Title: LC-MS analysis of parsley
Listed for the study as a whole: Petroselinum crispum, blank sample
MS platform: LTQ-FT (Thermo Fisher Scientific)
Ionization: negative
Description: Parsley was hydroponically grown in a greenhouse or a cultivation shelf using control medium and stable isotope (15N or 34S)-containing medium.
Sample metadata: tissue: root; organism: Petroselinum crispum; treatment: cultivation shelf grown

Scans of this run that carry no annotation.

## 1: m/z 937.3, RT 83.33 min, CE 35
799.3, 100; 800.2, 45

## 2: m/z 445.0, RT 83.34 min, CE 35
381.0, 100

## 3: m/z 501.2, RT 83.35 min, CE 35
381.1, 100

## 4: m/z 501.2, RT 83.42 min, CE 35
381.1, 100

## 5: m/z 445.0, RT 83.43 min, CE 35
381.0, 100

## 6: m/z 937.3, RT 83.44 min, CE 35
800.4, 100; 799.2, 68; 607.3, 5; 487.3, 5

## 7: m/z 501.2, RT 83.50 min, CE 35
381.1, 100

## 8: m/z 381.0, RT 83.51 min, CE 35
217.1, 100; 337.2, 37; 261.1, 23; 231.0, 6; 118.9, 5; 169.1, 5

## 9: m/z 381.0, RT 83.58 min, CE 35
217.1, 100; 337.1, 33; 261.1, 27; 168.9, 6; 119.1, 6; 231.1, 5; 363.4, 4

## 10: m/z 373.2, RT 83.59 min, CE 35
327.2, 100; 355.4, 19; 354.7, 4

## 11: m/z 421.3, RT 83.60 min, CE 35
357.4, 100; 325.3, 59; 339.4, 57; 375.0, 52; 403.3, 44; 341.2, 14; 283.3, 8; 377.4, 8; 353.3, 7; 343.4, 6

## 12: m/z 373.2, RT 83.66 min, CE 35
327.3, 100; 355.3, 19; 329.4, 5

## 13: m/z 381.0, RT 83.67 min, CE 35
217.1, 100; 337.3, 43; 261.0, 28; 169.0, 14; 363.3, 14; 231.0, 11; 313.3, 10; 119.0, 9; 361.1, 9; 362.3, 8

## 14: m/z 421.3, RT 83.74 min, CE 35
357.2, 100; 325.4, 48; 375.0, 42; 339.4, 39; 403.2, 25; 341.3, 15; 377.5, 14; 389.3, 7; 329.4, 6; 376.8, 6

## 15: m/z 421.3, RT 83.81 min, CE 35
357.3, 100; 339.3, 50; 403.2, 33; 325.4, 21; 374.2, 18; 377.3, 16; 341.1, 15; 375.2, 9; 406.4, 8; 321.4, 7

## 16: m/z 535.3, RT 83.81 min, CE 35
491.5, 100; 517.1, 8; 497.3, 5; 389.5, 4

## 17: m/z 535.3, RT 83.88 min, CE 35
491.4, 100; 389.2, 11; 489.0, 10; 408.4, 6; 497.2, 5; 498.0, 5; 504.0, 5

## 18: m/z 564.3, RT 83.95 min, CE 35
504.4, 100; 269.2, 7; 270.1, 5

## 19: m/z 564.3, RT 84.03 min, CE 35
504.4, 100; 270.2, 10; 269.1, 10; 432.2, 4

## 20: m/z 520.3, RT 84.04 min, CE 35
435.3, 100; 434.3, 78; 433.5, 17; 153.0, 10

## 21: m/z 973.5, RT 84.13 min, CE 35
937.5, 100; 912.5, 65; 711.0, 60; 452.3, 57; 715.4, 51; 868.0, 50; 915.0, 43; 735.2, 32; 913.3, 30; 529.2, 30

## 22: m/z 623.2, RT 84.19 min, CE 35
503.1, 100; 459.3, 32; 339.2, 5

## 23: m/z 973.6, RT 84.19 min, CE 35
453.4, 100; 452.5, 64; 817.1, 51; 937.3, 45; 781.6, 44; 846.4, 40; 472.5, 34; 712.6, 30; 585.3, 25; 682.5, 22

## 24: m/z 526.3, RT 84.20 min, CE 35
466.4, 100; 452.4, 5

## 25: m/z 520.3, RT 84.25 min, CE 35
433.3, 100; 152.9, 9

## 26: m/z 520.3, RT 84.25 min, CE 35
434.3, 100; 433.3, 42; 152.9, 10

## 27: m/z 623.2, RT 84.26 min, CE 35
503.2, 100; 459.3, 32; 339.1, 5

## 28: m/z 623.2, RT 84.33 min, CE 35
503.1, 100; 459.2, 33; 339.2, 6

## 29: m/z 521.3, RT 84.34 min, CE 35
434.3, 100; 433.3, 89; 153.0, 13

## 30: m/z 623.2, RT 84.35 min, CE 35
503.1, 100; 504.2, 27; 459.2, 24; 460.3, 7; 339.2, 5

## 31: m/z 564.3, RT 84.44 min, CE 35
504.4, 100

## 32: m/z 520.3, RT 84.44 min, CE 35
433.3, 100; 153.0, 7

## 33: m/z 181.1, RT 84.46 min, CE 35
163.0, 100; 101.0, 39; 118.9, 33; 89.0, 28; 130.9, 14; 113.0, 12; 142.9, 11; 148.8, 11; 160.9, 8; 58.9, 6

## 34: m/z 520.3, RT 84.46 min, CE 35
434.3, 100; 433.3, 31; 153.0, 5

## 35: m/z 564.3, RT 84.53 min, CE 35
504.4, 100

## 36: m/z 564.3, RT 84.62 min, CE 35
504.3, 100

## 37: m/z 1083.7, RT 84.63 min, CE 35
629.2, 100; 1051.8, 55; 1042.0, 25; 1051.1, 21

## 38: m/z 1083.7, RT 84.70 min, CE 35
963.1, 100; 1065.7, 81; 831.9, 76; 751.6, 56; 919.5, 47; 563.6, 45; 922.6, 36; 752.6, 19; 368.2, 14; 505.6, 8

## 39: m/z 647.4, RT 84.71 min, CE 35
504.4, 100; 279.4, 4

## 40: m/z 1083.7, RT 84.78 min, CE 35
1038.7, 100; 945.4, 58; 1040.1, 49; 1043.1, 40; 1056.0, 24; 410.5, 20

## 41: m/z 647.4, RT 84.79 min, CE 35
504.4, 100; 279.4, 7

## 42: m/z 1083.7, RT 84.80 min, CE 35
825.6, 100; 792.2, 83; 573.4, 57; 769.7, 41; 564.4, 39; 504.3, 38; 590.0, 37

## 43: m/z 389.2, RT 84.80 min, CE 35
371.3, 100; 372.5, 13; 373.4, 13; 343.3, 6

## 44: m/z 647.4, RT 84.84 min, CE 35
504.4, 100; 279.3, 5

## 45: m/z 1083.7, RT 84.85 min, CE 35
486.1, 100; 565.0, 90; 826.4, 82; 375.5, 71; 605.4, 48; 1048.6, 44; 330.3, 26; 1008.8, 20; 590.4, 18

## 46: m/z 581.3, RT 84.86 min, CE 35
504.4, 100; 521.6, 7; 538.6, 5; 563.4, 5; 535.2, 5; 382.8, 4; 253.2, 4

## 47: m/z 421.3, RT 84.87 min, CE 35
357.4, 100; 375.3, 78; 339.3, 46; 325.3, 33; 403.3, 23; 341.3, 14; 321.4, 8; 168.9, 6; 359.4, 5; 248.3, 5

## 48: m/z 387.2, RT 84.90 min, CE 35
341.3, 100; 371.4, 30; 369.4, 21; 343.3, 5; 372.1, 4

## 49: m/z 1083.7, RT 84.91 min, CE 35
850.1, 100; 886.5, 95; 773.1, 90; 718.7, 89; 939.3, 72; 826.5, 60; 1038.3, 59; 1052.3, 47; 969.3, 45; 486.6, 42

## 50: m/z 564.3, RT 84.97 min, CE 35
504.4, 100

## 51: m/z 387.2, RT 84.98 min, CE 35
341.3, 100; 371.3, 34; 369.5, 9; 368.8, 7; 372.4, 5

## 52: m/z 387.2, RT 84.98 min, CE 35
371.3, 100; 342.3, 38; 372.4, 18; 369.4, 10; 373.5, 7; 312.3, 4

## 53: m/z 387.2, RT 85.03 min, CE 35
341.4, 100; 371.3, 12; 369.3, 10

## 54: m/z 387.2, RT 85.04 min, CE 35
371.4, 100; 342.2, 60; 372.4, 26; 370.3, 25; 344.2, 21; 295.3, 7; 345.2, 7; 369.4, 5; 373.4, 4; 330.3, 4

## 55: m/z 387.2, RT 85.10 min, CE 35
371.4, 100; 370.5, 36; 342.3, 32; 372.5, 32; 373.4, 11; 343.9, 11; 293.0, 5; 368.8, 5; 136.9, 5; 325.5, 5

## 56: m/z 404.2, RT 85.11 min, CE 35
314.4, 100; 386.3, 72; 385.4, 46; 358.2, 32; 340.3, 29; 360.2, 25; 191.1, 20; 387.2, 16; 346.5, 15; 389.9, 14

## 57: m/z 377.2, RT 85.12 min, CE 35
341.2, 100; 359.6, 87; 358.7, 76; 333.3, 45; 331.1, 25; 347.2, 24; 293.1, 22; 361.1, 16; 342.4, 10; 349.3, 10

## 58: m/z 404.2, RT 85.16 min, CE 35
314.1, 100; 387.8, 60; 385.3, 48; 386.3, 42; 358.4, 31; 340.3, 25; 357.4, 22; 319.9, 10; 157.8, 10; 336.0, 10

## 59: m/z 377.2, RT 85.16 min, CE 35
341.2, 100; 359.4, 34; 285.2, 28; 360.2, 24; 333.1, 20; 358.5, 18; 342.3, 14; 293.2, 14; 252.2, 11; 297.0, 10

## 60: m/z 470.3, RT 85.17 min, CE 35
426.4, 100; 434.3, 59; 451.5, 58; 425.3, 22; 424.2, 21; 341.2, 20; 272.0, 16; 432.2, 15; 409.6, 14; 427.5, 12

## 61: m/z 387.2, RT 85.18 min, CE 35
371.4, 100; 373.4, 18; 372.4, 13; 343.3, 11

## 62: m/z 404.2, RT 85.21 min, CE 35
314.3, 100; 385.3, 76; 386.4, 60; 387.5, 40; 357.7, 37; 348.5, 18; 340.3, 18; 367.9, 16; 248.1, 14; 339.2, 14

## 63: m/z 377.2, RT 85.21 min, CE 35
341.2, 100; 358.6, 43; 359.4, 33; 333.4, 32; 124.0, 22; 331.9, 18; 289.2, 17; 357.7, 12; 293.2, 10; 360.4, 10

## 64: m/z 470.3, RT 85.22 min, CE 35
426.4, 100; 451.5, 89; 434.2, 42; 341.2, 37; 427.3, 27; 396.3, 24; 424.1, 23; 452.3, 22; 410.4, 18; 447.8, 15

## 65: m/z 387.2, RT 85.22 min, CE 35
371.3, 100; 372.3, 10; 345.1, 8; 373.4, 8; 343.2, 5

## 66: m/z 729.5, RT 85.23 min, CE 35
711.4, 100; 683.2, 77; 685.4, 46; 455.7, 39; 456.5, 23; 369.4, 21; 381.1, 19; 421.6, 18; 467.8, 17; 702.3, 16

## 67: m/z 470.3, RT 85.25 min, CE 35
426.4, 100; 451.4, 39; 452.5, 33; 455.9, 21; 434.4, 20; 423.8, 11; 454.7, 11; 409.4, 8; 348.9, 7; 433.6, 6

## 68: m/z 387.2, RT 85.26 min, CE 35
371.3, 100; 372.4, 16; 373.4, 13; 345.1, 7; 343.0, 5

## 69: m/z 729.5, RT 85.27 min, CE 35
711.4, 100; 685.0, 44; 683.7, 33; 387.3, 30; 667.5, 29; 443.4, 24; 500.5, 22; 595.7, 22; 513.6, 21; 608.9, 19

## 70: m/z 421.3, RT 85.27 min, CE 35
375.3, 100; 357.4, 12

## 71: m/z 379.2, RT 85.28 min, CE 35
341.3, 100; 361.2, 97; 335.1, 52; 333.1, 47; 343.1, 45; 293.1, 30; 336.3, 28; 359.1, 25; 360.1, 23; 285.2, 21

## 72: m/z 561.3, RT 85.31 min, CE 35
515.2, 100; 279.3, 76; 253.1, 7

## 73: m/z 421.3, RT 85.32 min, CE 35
375.3, 100; 357.4, 18; 403.3, 5; 339.3, 4

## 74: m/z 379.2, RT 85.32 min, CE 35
361.1, 100; 341.2, 30; 316.4, 17; 359.2, 14; 281.1, 11; 335.4, 11; 332.9, 10; 307.4, 8; 362.2, 8; 359.9, 8

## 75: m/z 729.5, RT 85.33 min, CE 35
683.1, 100; 456.3, 55; 711.5, 45; 605.7, 19; 341.5, 18; 538.5, 17; 701.4, 15; 435.1, 12; 641.8, 12; 293.9, 11

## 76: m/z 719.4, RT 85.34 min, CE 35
674.9, 100; 643.3, 35; 673.3, 34; 655.0, 31; 701.3, 25; 625.2, 24; 373.2, 23; 469.2, 23; 462.1, 19; 309.5, 17

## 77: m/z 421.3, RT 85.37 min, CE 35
375.4, 100; 357.4, 18; 339.4, 6; 403.4, 5

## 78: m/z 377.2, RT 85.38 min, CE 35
361.2, 100; 341.3, 90; 293.3, 29; 335.4, 22; 283.0, 15; 299.1, 14; 347.2, 13; 310.9, 12; 303.1, 12; 272.9, 11

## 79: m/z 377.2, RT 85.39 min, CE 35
342.3, 100; 334.3, 84; 360.3, 69; 335.0, 51; 316.1, 33; 182.2, 27; 276.6, 26; 357.5, 25; 286.4, 23; 285.4, 23

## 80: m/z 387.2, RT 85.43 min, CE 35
341.3, 100; 371.4, 36; 369.3, 18; 343.1, 5; 368.4, 5; 372.6, 4

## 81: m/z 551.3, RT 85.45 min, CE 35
533.6, 100; 536.6, 66; 406.4, 64; 279.6, 64; 497.2, 61; 366.2, 50; 401.0, 47; 513.2, 45; 505.6, 42; 259.1, 37

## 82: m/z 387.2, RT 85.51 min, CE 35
341.3, 100; 371.4, 28; 369.4, 15; 370.5, 6

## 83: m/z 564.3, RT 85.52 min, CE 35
504.4, 100

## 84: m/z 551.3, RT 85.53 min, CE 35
533.0, 100; 393.4, 39; 515.4, 34; 507.5, 34; 454.4, 24; 279.5, 22; 516.4, 22; 397.2, 20; 255.4, 18; 202.1, 12

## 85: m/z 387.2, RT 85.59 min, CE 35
341.3, 100; 371.3, 45; 369.4, 24; 343.2, 7; 359.3, 7; 299.3, 4

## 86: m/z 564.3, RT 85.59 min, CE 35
504.4, 100; 270.2, 6

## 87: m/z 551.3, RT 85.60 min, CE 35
279.4, 100; 455.2, 83; 219.9, 75; 533.4, 69; 476.9, 40; 515.2, 39; 275.3, 33; 507.7, 26; 532.4, 25; 504.6, 24

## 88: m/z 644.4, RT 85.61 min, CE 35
597.7, 100; 600.3, 96; 608.3, 75; 626.4, 64; 571.2, 51; 283.0, 44; 381.2, 36; 621.8, 36; 521.1, 35; 609.5, 34

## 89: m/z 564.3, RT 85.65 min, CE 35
504.4, 100; 518.3, 5

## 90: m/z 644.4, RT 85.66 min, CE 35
581.1, 100; 363.4, 79; 626.4, 76; 582.3, 52; 560.3, 45; 608.5, 40; 583.7, 38; 508.4, 36; 356.3, 34; 583.0, 32

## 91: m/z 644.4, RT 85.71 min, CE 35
608.5, 100; 597.9, 91; 600.5, 65; 271.9, 51; 602.6, 46; 621.1, 44; 470.2, 43; 626.3, 40; 426.4, 27; 634.5, 26

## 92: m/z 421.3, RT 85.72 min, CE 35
357.3, 100; 375.3, 57; 339.4, 43; 325.3, 41; 403.2, 23; 341.2, 15; 321.4, 10; 353.0, 6; 185.2, 6; 404.1, 5

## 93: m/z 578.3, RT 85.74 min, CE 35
498.1, 100; 540.3, 48; 468.6, 30; 235.9, 29; 283.9, 26; 560.7, 26; 549.6, 24; 551.0, 20; 533.7, 20; 561.3, 19

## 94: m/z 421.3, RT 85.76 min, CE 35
357.4, 100; 375.3, 33; 339.3, 26; 325.3, 18; 403.3, 14; 377.1, 12; 374.6, 12; 341.5, 9; 347.2, 8; 406.3, 8

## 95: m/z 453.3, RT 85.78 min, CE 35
407.5, 100; 435.1, 6; 175.0, 5

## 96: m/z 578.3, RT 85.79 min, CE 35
560.4, 100; 343.1, 67; 347.9, 51; 440.4, 38; 344.2, 35; 550.3, 34; 537.3, 28; 437.1, 27; 498.7, 27; 561.4, 25

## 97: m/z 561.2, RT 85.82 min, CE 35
515.1, 100; 279.3, 89; 253.2, 12

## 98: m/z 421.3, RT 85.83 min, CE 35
357.3, 100; 339.2, 52; 403.2, 43; 325.3, 38; 375.3, 27; 374.6, 13; 391.3, 11; 347.3, 9; 405.1, 8; 357.9, 7

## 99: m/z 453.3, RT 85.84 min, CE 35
407.4, 100; 175.0, 13; 255.4, 6; 435.2, 4

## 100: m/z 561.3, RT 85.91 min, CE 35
515.2, 100; 279.4, 85

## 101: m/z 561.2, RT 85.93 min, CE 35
279.3, 100; 515.2, 92; 543.4, 8

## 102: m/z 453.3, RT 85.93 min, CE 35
407.4, 100; 175.0, 18; 435.2, 6

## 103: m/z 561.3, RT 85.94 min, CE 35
269.1, 100; 516.2, 52; 280.3, 15; 431.1, 9; 279.2, 7; 443.4, 7; 312.3, 5; 500.5, 5; 435.4, 5; 459.4, 4

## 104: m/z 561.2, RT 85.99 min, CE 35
515.2, 100; 279.4, 59; 546.9, 9; 481.4, 8; 543.6, 5; 489.2, 5; 519.6, 5; 476.9, 5; 542.1, 4; 475.9, 4

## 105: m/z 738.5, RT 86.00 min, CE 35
279.3, 100; 476.4, 30; 390.5, 5; 556.7, 5

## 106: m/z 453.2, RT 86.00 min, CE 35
407.3, 100; 175.0, 18; 255.4, 11; 435.1, 6

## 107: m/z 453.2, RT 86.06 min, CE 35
407.3, 100; 175.0, 17; 255.4, 10; 435.1, 6

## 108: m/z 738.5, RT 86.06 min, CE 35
279.2, 100; 476.2, 13; 692.2, 7

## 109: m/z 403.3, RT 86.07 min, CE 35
357.1, 100; 339.3, 74; 385.2, 49; 387.4, 26; 311.3, 10; 359.4, 9; 345.3, 8; 321.3, 8; 340.6, 8; 285.3, 7

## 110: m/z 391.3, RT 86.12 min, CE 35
345.2, 100; 327.4, 25; 373.5, 17; 374.3, 9; 375.6, 9; 299.3, 8; 337.2, 8; 329.1, 5; 355.1, 5; 301.3, 5

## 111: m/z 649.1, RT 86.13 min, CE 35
605.4, 100; 604.7, 36; 485.3, 22; 630.6, 21; 603.2, 20; 396.6, 19; 612.5, 16; 495.7, 15; 417.5, 14; 560.6, 14

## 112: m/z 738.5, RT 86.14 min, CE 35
279.3, 100; 476.5, 9; 692.3, 8; 720.3, 6; 716.1, 5

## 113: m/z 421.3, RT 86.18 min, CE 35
357.5, 100; 325.4, 55; 375.1, 32; 339.2, 30; 403.2, 29; 377.2, 20; 376.2, 17; 341.4, 14; 229.2, 13; 385.4, 12

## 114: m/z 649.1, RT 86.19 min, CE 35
605.3, 100; 631.2, 24; 603.2, 23; 564.5, 13; 509.6, 9; 386.3, 8; 604.3, 8; 342.6, 8; 464.4, 8; 387.4, 7

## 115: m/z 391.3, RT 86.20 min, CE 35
345.3, 100; 373.3, 42; 327.4, 14; 299.3, 6; 347.4, 5; 337.1, 5

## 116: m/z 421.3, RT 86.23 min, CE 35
357.3, 100; 375.0, 63; 339.4, 33; 325.4, 26; 403.2, 23; 341.4, 18; 321.4, 11; 377.4, 11; 323.1, 6; 349.4, 5

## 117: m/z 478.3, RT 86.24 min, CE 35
281.4, 100

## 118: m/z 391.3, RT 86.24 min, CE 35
345.2, 100; 373.3, 53; 327.4, 16; 347.2, 5; 374.5, 5; 355.1, 5; 337.3, 5
